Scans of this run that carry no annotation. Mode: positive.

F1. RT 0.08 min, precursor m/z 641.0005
602.023 ... 100
604.036 ... 25
582.032 ... 22
537.996 ... 20
622.045 ... 20
176.978 ... 19
517.994 ... 17
294.897 ... 17
144.991 ... 16
259.955 ... 16
328.998 ... 15
391.005 ... 14
211.893 ... 14
501.047 ... 14

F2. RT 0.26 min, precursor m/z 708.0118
602.021 ... 100
705.978 ... 55
455.108 ... 52
690.005 ... 49
708.012 ... 48
597.173 ... 33
456.106 ... 31
622.034 ... 30
603.029 ... 27
599.138 ... 21
228.057 ... 21
688.010 ... 21
311.069 ... 20
425.110 ... 20

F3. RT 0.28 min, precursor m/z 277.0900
277.088 ... 100
169.034 ... 18
98.976 ... 16
164.104 ... 14
176.027 ... 14
155.029 ... 14
84.081 ... 13
124.075 ... 13
138.056 ... 12
198.109 ... 12
244.120 ... 12
134.060 ... 12
216.123 ... 11
251.082 ... 11

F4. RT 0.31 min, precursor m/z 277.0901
277.087 ... 100
98.977 ... 38
145.018 ... 23
244.119 ... 23
84.082 ... 21
128.069 ... 20
102.090 ... 19
130.087 ... 19
216.122 ... 18
84.961 ... 17
156.041 ... 17
144.982 ... 17
230.047 ... 16
102.952 ... 16

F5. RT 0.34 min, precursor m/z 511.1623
511.162 ... 100
277.091 ... 18
258.096 ... 16
311.065 ... 11
127.040 ... 11
217.093 ... 10
449.117 ... 10
285.049 ... 9
242.004 ... 9
298.008 ... 9
258.972 ... 9
400.915 ... 9
158.993 ... 9
170.039 ... 9

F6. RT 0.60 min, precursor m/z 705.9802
705.982 ... 100
602.021 ... 73
603.032 ... 41
644.009 ... 34
622.024 ... 28
582.016 ... 25
98.063 ... 21
491.326 ... 18
85.082 ... 16
415.852 ... 15
440.964 ... 15
540.001 ... 15
569.536 ... 15
368.982 ... 15

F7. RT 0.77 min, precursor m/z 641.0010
602.017 ... 100
582.010 ... 41
603.039 ... 40
190.980 ... 38
421.997 ... 34
550.272 ... 33
355.197 ... 32
431.666 ... 31
391.351 ... 31
476.006 ... 29
310.993 ... 29
562.008 ... 28
244.861 ... 28
445.094 ... 27

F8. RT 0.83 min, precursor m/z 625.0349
622.028 ... 100
623.031 ... 32
540.005 ... 15
477.987 ... 5
393.969 ... 5
558.014 ... 5
541.008 ... 4
455.985 ... 3
475.991 ... 3
413.976 ... 3
331.953 ... 2
415.971 ... 2

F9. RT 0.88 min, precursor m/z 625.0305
622.029 ... 100
623.031 ... 31
540.005 ... 14
477.988 ... 6
558.015 ... 4
475.991 ... 4
541.006 ... 4
393.968 ... 3
455.987 ... 3
351.959 ... 2
415.971 ... 2
331.955 ... 2

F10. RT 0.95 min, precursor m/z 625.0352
622.028 ... 100
623.030 ... 33
540.005 ... 16
477.989 ... 5
393.970 ... 5
475.991 ... 5
541.009 ... 4
455.987 ... 4
558.015 ... 4
331.953 ... 3
413.974 ... 3
415.971 ... 2
457.984 ... 2
289.941 ... 2

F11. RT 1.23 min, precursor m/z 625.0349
622.028 ... 100
623.030 ... 31
540.005 ... 12
477.988 ... 6
558.015 ... 4
393.969 ... 4
541.008 ... 4
475.991 ... 4
455.986 ... 4
413.976 ... 3
415.972 ... 3
331.954 ... 2

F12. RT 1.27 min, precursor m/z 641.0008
602.026 ... 100
582.007 ... 23
637.974 ... 19
540.005 ... 16
509.933 ... 16
432.906 ... 16
125.998 ... 13
518.007 ... 13
476.010 ... 13
529.977 ... 13
92.058 ... 13
337.370 ... 12
468.148 ... 12
483.116 ... 11

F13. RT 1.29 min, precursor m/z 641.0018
602.024 ... 100
582.004 ... 50
622.023 ... 37
497.329 ... 29
438.063 ... 29
540.002 ... 26
602.306 ... 26
332.919 ... 26
413.909 ... 25
309.998 ... 25
476.961 ... 24
639.079 ... 24
405.850 ... 24
600.614 ... 24

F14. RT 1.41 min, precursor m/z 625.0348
622.028 ... 100
623.031 ... 33
540.005 ... 15
477.989 ... 5
541.007 ... 5
558.015 ... 5
393.970 ... 4
455.985 ... 4
475.993 ... 3
331.953 ... 3
415.971 ... 2
413.977 ... 2

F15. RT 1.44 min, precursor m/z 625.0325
622.028 ... 100
623.031 ... 32
540.005 ... 15
477.988 ... 5
558.016 ... 5
393.971 ... 4
475.994 ... 4
541.009 ... 4
455.987 ... 3
413.976 ... 3
331.953 ... 3
415.973 ... 2

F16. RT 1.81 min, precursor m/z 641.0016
602.018 ... 100
418.903 ... 20
603.045 ... 19
538.022 ... 19
603.027 ... 17
331.223 ... 17
266.931 ... 16
461.975 ... 15
558.892 ... 15
392.875 ... 14
437.972 ... 14
603.585 ... 14
494.735 ... 13
520.007 ... 13

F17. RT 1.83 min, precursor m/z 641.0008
602.020 ... 100
112.053 ... 22
289.957 ... 20
621.074 ... 19
534.056 ... 18
582.017 ... 18
542.021 ... 17
622.033 ... 17
543.841 ... 16
318.662 ... 16
365.359 ... 15
431.769 ... 15
175.000 ... 15
358.924 ... 15

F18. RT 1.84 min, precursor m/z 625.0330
622.028 ... 100
623.031 ... 36
540.004 ... 14
477.989 ... 6
558.015 ... 6
475.992 ... 5
541.007 ... 4
393.970 ... 4
413.975 ... 3
455.985 ... 3
415.972 ... 2
289.942 ... 2
351.960 ... 2

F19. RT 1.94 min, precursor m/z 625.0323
622.028 ... 100
623.031 ... 32
540.004 ... 15
477.988 ... 8
558.016 ... 4
393.969 ... 4
475.994 ... 4
541.008 ... 3
413.976 ... 3
455.984 ... 3
415.970 ... 2
351.959 ... 2

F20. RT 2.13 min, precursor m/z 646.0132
644.012 ... 100
371.913 ... 14
146.997 ... 12
117.029 ... 10
424.885 ... 9
287.160 ... 8
427.121 ... 8
436.325 ... 8
341.226 ... 8
374.798 ... 8
593.094 ... 8
340.921 ... 6
467.139 ... 6
536.784 ... 6

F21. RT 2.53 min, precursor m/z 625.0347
622.028 ... 100
623.030 ... 33
540.005 ... 14
477.988 ... 6
541.009 ... 4
558.015 ... 4
475.994 ... 4
393.969 ... 4
415.971 ... 3
413.975 ... 3
331.953 ... 2
455.987 ... 2
351.958 ... 2

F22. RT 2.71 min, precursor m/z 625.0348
622.028 ... 100
623.031 ... 34
540.004 ... 17
477.989 ... 6
393.971 ... 5
415.971 ... 5
558.016 ... 4
541.007 ... 4
455.986 ... 4
475.993 ... 3
351.959 ... 3
413.975 ... 3
331.954 ... 3

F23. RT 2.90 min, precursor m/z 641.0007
602.022 ... 100
540.011 ... 32
603.024 ... 17
455.965 ... 17
622.023 ... 16
435.978 ... 16
340.001 ... 15
399.849 ... 15
368.955 ... 14
471.864 ... 14
518.004 ... 14
241.062 ... 14
583.012 ... 14
179.047 ... 13

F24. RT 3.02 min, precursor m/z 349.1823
349.183 ... 100
136.927 ... 13
83.978 ... 12
223.022 ... 12
238.926 ... 11
157.109 ... 11
218.114 ... 10
209.904 ... 10
230.075 ... 10
227.192 ... 9
184.003 ... 9
103.047 ... 9
173.070 ... 9
211.069 ... 9

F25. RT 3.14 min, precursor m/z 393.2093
393.209 ... 100
347.188 ... 16
329.173 ... 14
357.957 ... 10
184.948 ... 9
316.957 ... 9
198.944 ... 9
309.154 ... 9
385.766 ... 9
172.101 ... 8
271.931 ... 8
234.173 ... 8
303.193 ... 8
350.168 ... 8

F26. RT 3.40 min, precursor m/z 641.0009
602.021 ... 100
125.992 ... 23
603.017 ... 17
265.115 ... 17
427.944 ... 15
455.993 ... 15
562.002 ... 15
348.971 ... 14
206.970 ... 14
415.086 ... 13
582.024 ... 12
195.118 ... 12
346.909 ... 12
271.207 ... 11

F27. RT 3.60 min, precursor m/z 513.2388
268.114 ... 100
172.097 ... 73
186.111 ... 71
269.115 ... 23
101.061 ... 11
173.099 ... 11
187.117 ... 9
208.096 ... 7
298.966 ... 6
192.072 ... 6
267.154 ... 6
302.815 ... 6
274.883 ... 6
314.206 ... 6

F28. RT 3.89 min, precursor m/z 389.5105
180.101 ... 100
181.107 ... 15
115.963 ... 12
162.091 ... 12
239.118 ... 10
353.241 ... 10
107.076 ... 9
245.162 ... 9
124.073 ... 9
250.937 ... 9
213.061 ... 9
123.118 ... 9
149.020 ... 8
214.972 ... 8

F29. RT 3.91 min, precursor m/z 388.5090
180.102 ... 100
115.961 ... 14
335.237 ... 11
245.161 ... 10
157.091 ... 8
181.109 ... 8
113.985 ... 8
331.222 ... 8
305.093 ... 7
87.046 ... 7
268.933 ... 7
161.063 ... 7
375.970 ... 7
126.088 ... 7

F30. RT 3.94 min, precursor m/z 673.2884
344.172 ... 100
673.286 ... 99
343.166 ... 33
548.206 ... 26
469.257 ... 20
470.257 ... 17
345.173 ... 14
561.188 ... 8
622.024 ... 8
226.949 ... 8
549.206 ... 7
487.127 ... 7
201.101 ... 6
306.153 ... 6

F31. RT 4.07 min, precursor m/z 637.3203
344.173 ... 100
343.164 ... 30
345.177 ... 22
469.257 ... 19
637.322 ... 18
513.236 ... 10
470.261 ... 8
101.066 ... 7
582.013 ... 7
371.036 ... 6
413.007 ... 5
265.086 ... 5
405.870 ... 5
602.023 ... 5

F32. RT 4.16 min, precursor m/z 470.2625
345.180 ... 100
470.262 ... 43
346.182 ... 30
166.082 ... 29
180.101 ... 17
285.163 ... 16
217.023 ... 13
156.077 ... 11
282.239 ... 10
134.094 ... 10
450.121 ... 9
148.038 ... 9
273.171 ... 9
157.107 ... 9

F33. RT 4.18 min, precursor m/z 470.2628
345.180 ... 100
470.264 ... 53
346.185 ... 14
166.086 ... 11
180.102 ... 10
344.174 ... 8
194.078 ... 6
178.083 ... 6
301.144 ... 6
285.159 ... 5
327.170 ... 5
87.045 ... 5
345.232 ... 4
272.928 ... 4

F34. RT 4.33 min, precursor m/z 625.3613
622.028 ... 100
623.030 ... 32
540.005 ... 14
477.987 ... 7
558.015 ... 6
541.008 ... 4
475.993 ... 4
393.968 ... 4
455.989 ... 3
468.248 ... 2
415.973 ... 2
413.974 ... 2

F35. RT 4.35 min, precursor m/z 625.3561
622.029 ... 100
623.031 ... 33
540.005 ... 13
477.989 ... 4
558.015 ... 4
541.007 ... 3
393.970 ... 3
475.993 ... 3
331.954 ... 3
455.986 ... 2
351.961 ... 2

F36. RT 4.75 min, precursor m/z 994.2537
373.234 ... 100
644.011 ... 60
374.236 ... 51
645.016 ... 13
375.247 ... 11
659.694 ... 10
931.683 ... 10
355.226 ... 10
366.116 ... 9
737.461 ... 9
458.835 ... 9
622.028 ... 9
762.287 ... 9
696.994 ... 8

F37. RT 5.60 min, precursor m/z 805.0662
415.282 ... 100
357.278 ... 39
413.263 ... 32
449.254 ... 23
414.266 ... 21
416.285 ... 19
358.283 ... 13
322.251 ... 8
161.132 ... 7
135.121 ... 7
450.261 ... 6
433.292 ... 6
431.261 ... 6
787.501 ... 5

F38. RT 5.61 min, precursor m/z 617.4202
315.169 ... 100
202.085 ... 99
540.002 ... 71
327.169 ... 46
455.992 ... 37
148.075 ... 36
415.973 ... 36
558.017 ... 27
413.976 ... 27
449.255 ... 24
393.971 ... 23
357.277 ... 22
477.989 ... 17
358.284 ... 17

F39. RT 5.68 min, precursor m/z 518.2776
431.246 ... 100
449.255 ... 74
413.235 ... 65
467.266 ... 58
432.251 ... 46
465.249 ... 41
447.240 ... 24
414.234 ... 24
468.271 ... 23
448.244 ... 21
495.264 ... 16
429.230 ... 14
466.245 ... 12
450.252 ... 11

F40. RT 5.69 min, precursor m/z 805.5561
413.266 ... 100
415.282 ... 90
414.272 ... 56
416.287 ... 44
609.004 ... 17
355.891 ... 15
372.182 ... 15
622.023 ... 14
376.156 ... 14
163.116 ... 13
649.095 ... 13
163.146 ... 13
672.244 ... 13
529.088 ... 12

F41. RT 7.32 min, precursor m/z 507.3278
507.328 ... 100
381.190 ... 12
449.234 ... 7
90.980 ... 7
169.107 ... 6
113.057 ... 6
168.097 ... 5
144.067 ... 5
426.329 ... 5
329.864 ... 5
147.999 ... 5
111.043 ... 5
155.008 ... 5
452.140 ... 5

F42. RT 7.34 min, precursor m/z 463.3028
463.305 ... 100
140.995 ... 16
190.168 ... 10
96.088 ... 9
301.116 ... 9
231.107 ... 9
315.914 ... 9
304.874 ... 9
242.104 ... 8
168.983 ... 8
308.122 ... 8
297.052 ... 8
126.034 ... 8
362.171 ... 8

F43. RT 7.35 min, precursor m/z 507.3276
507.328 ... 100
489.346 ... 13
226.979 ... 11
450.260 ... 11
210.160 ... 11
376.240 ... 11
155.060 ... 10
243.129 ... 10
324.792 ... 10
255.903 ... 10
293.932 ... 10
325.018 ... 10
377.204 ... 10
238.955 ... 9

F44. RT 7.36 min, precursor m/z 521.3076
521.306 ... 100
518.372 ... 20
227.021 ... 12
155.084 ... 11
407.270 ... 11
400.092 ... 11
463.299 ... 10
175.996 ... 10
173.101 ... 10
327.054 ... 9
185.102 ... 9
304.954 ... 9
450.260 ... 9
325.015 ... 9

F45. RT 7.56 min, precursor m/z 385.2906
385.291 ... 100
324.323 ... 15
107.088 ... 8
261.123 ... 6
113.964 ... 6
168.061 ... 6
80.950 ... 6
188.016 ... 6
136.005 ... 6
132.959 ... 5
321.130 ... 5
78.012 ... 5
262.993 ... 5
146.040 ... 5

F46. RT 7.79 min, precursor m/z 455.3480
455.349 ... 100
102.972 ... 11
270.151 ... 11
128.957 ... 10
140.003 ... 9
215.197 ... 9
163.152 ... 9
447.884 ... 8
397.238 ... 8
217.193 ... 8
81.069 ... 8
140.946 ... 8
141.000 ... 8
336.130 ... 8

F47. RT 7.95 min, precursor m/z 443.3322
443.334 ... 100
161.136 ... 31
172.101 ... 20
149.102 ... 17
314.824 ... 16
142.969 ... 15
252.897 ... 14
212.928 ... 13
180.103 ... 13
368.128 ... 13
181.110 ... 12
201.089 ... 12
191.060 ... 12
128.141 ... 12

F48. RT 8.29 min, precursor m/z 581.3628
581.366 ... 100
255.112 ... 14
156.949 ... 10
463.313 ... 9
148.084 ... 9
162.905 ... 9
299.259 ... 9
264.967 ... 8
130.086 ... 8
432.782 ... 8
285.808 ... 8
417.253 ... 8
172.096 ... 7
457.252 ... 7

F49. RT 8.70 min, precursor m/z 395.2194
174.991 ... 100
170.995 ... 91
156.978 ... 76
173.011 ... 73
189.004 ... 71
158.996 ... 63
172.990 ... 56
130.998 ... 53
184.984 ... 52
199.026 ... 51
209.085 ... 47
313.169 ... 47
176.987 ... 36
187.029 ... 34

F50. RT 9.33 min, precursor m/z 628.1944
355.068 ... 100
299.061 ... 51
223.064 ... 40
285.008 ... 35
356.071 ... 34
359.027 ... 29
225.043 ... 29
224.064 ... 26
300.061 ... 23
357.070 ... 22
266.997 ... 21
207.032 ... 18
281.052 ... 14
371.097 ... 14

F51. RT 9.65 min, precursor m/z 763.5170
101.071 ... 100
98.073 ... 11
429.080 ... 11
117.094 ... 10
134.034 ... 10
240.082 ... 9
350.172 ... 9
663.468 ... 9
301.202 ... 8
408.900 ... 8
513.811 ... 8
199.132 ... 7
286.023 ... 7
352.202 ... 7

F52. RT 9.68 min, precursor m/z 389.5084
149.024 ... 100
100.960 ... 19
181.954 ... 18
150.032 ... 17
144.088 ... 16
267.048 ... 15
184.888 ... 15
246.039 ... 14
149.046 ... 13
191.959 ... 12
205.027 ... 12
264.094 ... 12
111.081 ... 12
284.808 ... 12

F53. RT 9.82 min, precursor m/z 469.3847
469.389 ... 100
373.230 ... 14
300.154 ... 14
95.089 ... 13
302.826 ... 12
177.926 ... 12
435.288 ... 12
253.102 ... 11
281.142 ... 11
345.134 ... 11
224.238 ... 11
407.334 ... 11
275.097 ... 11
164.921 ... 10

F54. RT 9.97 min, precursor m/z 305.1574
305.158 ... 100
303.138 ... 19
212.881 ... 13
160.084 ... 12
122.081 ... 11
207.996 ... 10
286.120 ... 10
147.074 ... 10
170.075 ... 10
133.106 ... 9
178.925 ... 9
220.868 ... 8
99.006 ... 8
165.097 ... 8

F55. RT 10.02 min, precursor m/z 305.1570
305.157 ... 100
303.184 ... 10
243.885 ... 10
97.073 ... 10
186.968 ... 10
190.077 ... 10
285.149 ... 10
124.086 ... 9
127.963 ... 9
80.954 ... 9
210.028 ... 9
116.952 ... 9
113.068 ... 8
216.140 ... 8

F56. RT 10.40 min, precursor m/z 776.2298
355.070 ... 100
223.064 ... 55
359.026 ... 45
299.061 ... 40
285.011 ... 38
360.027 ... 36
371.104 ... 32
356.073 ... 26
429.087 ... 26
430.092 ... 25
357.068 ... 25
300.066 ... 22
341.018 ... 19
281.054 ... 18

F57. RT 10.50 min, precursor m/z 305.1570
305.156 ... 100
303.139 ... 13
225.117 ... 12
199.090 ... 11
177.164 ... 11
156.964 ... 10
252.976 ... 10
126.101 ... 10
230.890 ... 10
263.114 ... 10
160.861 ... 10
252.129 ... 10
203.121 ... 10
172.116 ... 9

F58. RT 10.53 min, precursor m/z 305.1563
305.158 ... 100
303.142 ... 14
89.082 ... 9
246.925 ... 9
274.237 ... 9
139.092 ... 8
198.087 ... 8
113.038 ... 8
253.856 ... 8
265.161 ... 7
169.045 ... 7
133.041 ... 7
187.019 ... 7
245.110 ... 7

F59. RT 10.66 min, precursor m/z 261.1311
261.131 ... 100
176.120 ... 20
202.876 ... 15
178.119 ... 12
105.069 ... 11
187.090 ... 11
107.088 ... 10
83.059 ... 10
181.078 ... 10
122.095 ... 10
219.061 ... 10
235.087 ... 10
121.088 ... 10
220.130 ... 10

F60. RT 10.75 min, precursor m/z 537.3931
537.392 ... 100
379.169 ... 15
214.899 ... 13
535.370 ... 11
125.078 ... 10
282.273 ... 10
319.796 ... 10
349.183 ... 10
142.100 ... 9
266.123 ... 9
375.211 ... 9
382.358 ... 9
459.099 ... 9
480.201 ... 9

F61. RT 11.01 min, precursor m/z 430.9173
158.965 ... 100
90.977 ... 53
226.952 ... 47
429.242 ... 10
184.888 ... 9
182.895 ... 9
271.111 ... 9
170.100 ... 9
132.992 ... 8
215.003 ... 8
374.121 ... 8
392.192 ... 8
189.030 ... 7
309.088 ... 7

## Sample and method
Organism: Rattus norvegicus
Acquired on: maXis
Study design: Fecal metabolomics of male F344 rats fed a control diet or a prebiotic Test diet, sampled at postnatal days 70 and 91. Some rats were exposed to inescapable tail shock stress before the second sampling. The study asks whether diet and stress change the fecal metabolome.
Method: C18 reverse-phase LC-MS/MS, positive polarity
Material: feces
Study: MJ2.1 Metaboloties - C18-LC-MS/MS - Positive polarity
